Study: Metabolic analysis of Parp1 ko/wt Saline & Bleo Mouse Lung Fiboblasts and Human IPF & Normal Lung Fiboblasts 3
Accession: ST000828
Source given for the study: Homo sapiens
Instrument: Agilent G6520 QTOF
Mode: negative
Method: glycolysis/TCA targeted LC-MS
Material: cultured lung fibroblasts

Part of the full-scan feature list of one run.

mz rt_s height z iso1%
250.041 488 6.2e2 - -
130.085 489 8.4e2 - -
603.959 489 8.1e2 - -
884.006 489 6.9e2 - -
994.034 489 6.0e2 - -
303.233 489 5.4e2 - -
357.932 490 9.1e2 - -
387.013 490 6.1e2 - -
113.023 490 5.9e2 - -
209.072 490 4.8e2 - -
116.072 491 5.3e2 - -
151.049 491 5.1e2 - -
223.021 492 9.5e2 - -
347.011 493 1.0e3 - -
176.989 493 9.9e2 - -
305.023 493 9.6e2 - -
183.004 493 7.7e2 - -
293.175 493 5.9e2 - -
423.087 493 5.7e2 - -
365.024 493 4.8e2 - -
593.981 493 4.6e2 - -
299.004 494 8.0e2 - -
232.926 494 6.4e2 - -
286.100 494 5.2e2 - -
796.021 496 9.7e2 - -
250.035 496 6.9e2 - -
311.164 496 5.6e2 - -
345.008 496 5.0e2 - -
130.087 498 8.2e2 - -
1034.989 498 5.2e2 - -
150.933 499 7.2e2 - -
449.097 499 6.3e2 - -
380.992 499 5.6e2 - -
176.988 500 8.1e2 - -
269.245 500 7.6e2 - -
130.994 500 4.6e2 - -
299.000 501 1.0e3 - -
209.067 501 5.8e2 - -
192.068 502 6.6e2 - -
365.032 503 5.5e2 - -
858.977 504 4.7e2 - -
982.289 505 6.7e2 - -
262.066 505 5.2e2 - -
171.101 506 7.9e2 - -
129.090 506 7.8e2 - -
276.930 506 5.7e2 - -
194.907 506 5.6e2 - -
469.937 506 5.2e2 - -
174.954 506 4.6e2 - -
325.015 508 6.4e2 - -
286.906 508 6.0e2 - -
417.068 509 6.1e2 - -
271.156 509 5.0e2 - -
201.038 509 5.0e2 - -
136.891 510 5.7e2 - -
150.933 510 5.4e2 - -
305.017 511 8.6e2 - -
345.089 511 8.2e2 - -
280.150 511 6.4e2 - -
305.245 511 5.9e2 - -
725.530 511 5.7e2 - -
113.023 511 5.0e2 - -
305.023 512 7.4e2 - -
177.042 512 5.5e2 - -
225.082 513 6.2e2 - -
286.103 513 6.0e2 - -
593.980 513 5.0e2 - -
176.985 514 1.0e3 - -
941.004 514 9.0e2 - -
299.005 514 8.5e2 - -
999.012 514 7.1e2 - -
183.005 514 6.9e2 - -
265.148 514 6.2e2 - -
152.934 514 5.9e2 - -
257.925 514 5.5e2 - -
1007.995 515 9.4e2 - -
232.922 515 8.1e2 - -
250.039 515 5.7e2 - -
150.936 515 5.6e2 - -
347.011 516 7.1e2 - -
211.063 516 5.6e2 - -
982.574 518 4.7e2 - -
271.085 519 7.4e2 - -
276.049 519 5.9e2 - -
174.989 520 8.5e2 - -
603.963 520 7.0e2 - -
982.498 520 5.9e2 - -
180.997 520 5.8e2 - -
1005.008 520 5.2e2 - -
130.993 520 5.1e2 - -
118.969 520 4.8e2 - -
345.008 520 4.7e2 - -
276.932 520 4.6e2 - -
340.995 521 5.7e2 - -
195.031 521 5.3e2 - -
994.029 521 5.0e2 - -
387.015 522 5.6e2 - -
235.180 523 8.6e2 - -
177.039 523 7.4e2 - -
1034.987 523 5.2e2 - -
232.921 526 7.9e2 - -
174.991 527 7.3e2 - -
345.088 528 7.2e2 - -
305.248 528 5.6e2 - -
981.688 528 4.9e2 - -
262.059 529 7.0e2 - -
978.986 529 6.3e2 - -
311.167 530 6.4e2 - -
209.069 531 6.8e2 - -
176.989 532 9.7e2 - -
293.179 532 5.7e2 - -
257.925 532 5.5e2 - -
978.975 534 8.8e2 - -
1007.992 534 8.1e2 - -
305.020 535 8.4e2 - -
757.977 536 5.7e2 - -
211.065 536 5.1e2 - -
136.889 536 4.7e2 - -
176.985 537 7.4e2 - -
1036.069 537 5.4e2 - -
215.030 537 4.6e2 - -
1062.016 538 1.1e3 - -
330.920 538 9.7e2 - -
897.018 538 9.2e2 - -
1046.008 538 7.8e2 - -
194.906 538 6.2e2 - -
174.987 538 5.9e2 - -
828.985 538 5.3e2 - -
279.232 538 5.1e2 - -
199.170 539 7.2e2 - -
709.938 539 5.7e2 - -
380.989 539 4.9e2 - -
345.088 540 7.5e2 - -
209.072 540 5.1e2 - -
423.091 541 5.0e2 - -
347.009 542 6.1e2 - -
435.082 543 9.5e2 - -
940.995 543 6.8e2 - -
250.038 544 7.7e2 - -
136.935 545 5.6e2 - -
152.933 545 5.2e2 - -
235.177 547 8.2e2 - -
978.981 547 8.1e2 - -
262.058 547 5.9e2 - -
171.101 548 6.8e2 - -
387.015 549 6.3e2 - -
311.166 549 6.2e2 - -
203.030 549 5.2e2 - -
197.806 550 5.1e2 - -
339.025 550 5.0e2 - -
263.052 551 1.1e3 - -
365.030 551 5.0e2 - -
176.987 552 1.1e3 - -
223.019 552 8.1e2 - -
1008.006 552 6.9e2 - -
138.018 552 6.5e2 - -
380.997 552 6.0e2 - -
235.182 553 6.7e2 - -
312.906 554 1.0e3 - -
286.911 554 5.3e2 - -
116.072 554 5.3e2 - -
982.298 555 5.7e2 - -
423.092 555 4.9e2 - -
312.910 556 7.7e2 - -
279.232 556 5.1e2 - -
299.002 557 1.1e3 - -
276.051 557 8.6e2 - -
417.076 557 7.2e2 - -
280.982 557 5.2e2 - -
1176.223 558 5.8e2 - -
113.021 558 5.0e2 - -
249.975 559 6.5e2 - -
177.042 559 5.1e2 - -
325.016 560 6.7e2 - -
271.087 560 6.3e2 - -
941.004 561 9.0e2 - -
174.987 561 6.6e2 - -
316.061 561 6.1e2 - -
171.101 561 6.0e2 - -
449.100 561 5.9e2 - -
235.183 562 6.9e2 - -
276.046 562 5.9e2 - -
232.923 563 1.0e3 - -
177.039 563 6.9e2 - -
345.085 563 6.7e2 - -
332.913 563 6.3e2 - -
130.993 563 5.9e2 - -
225.080 563 5.4e2 - -
340.992 563 4.9e2 - -
209.067 564 5.6e2 - -
152.936 566 5.0e2 - -
211.062 567 5.9e2 - -
1007.990 568 7.7e2 - -
339.033 568 6.2e2 - -
984.996 570 5.3e2 - -
223.021 571 9.2e2 - -
235.180 571 8.7e2 - -
305.019 572 1.1e3 - -
208.068 572 8.3e2 - -
311.166 573 5.4e2 - -
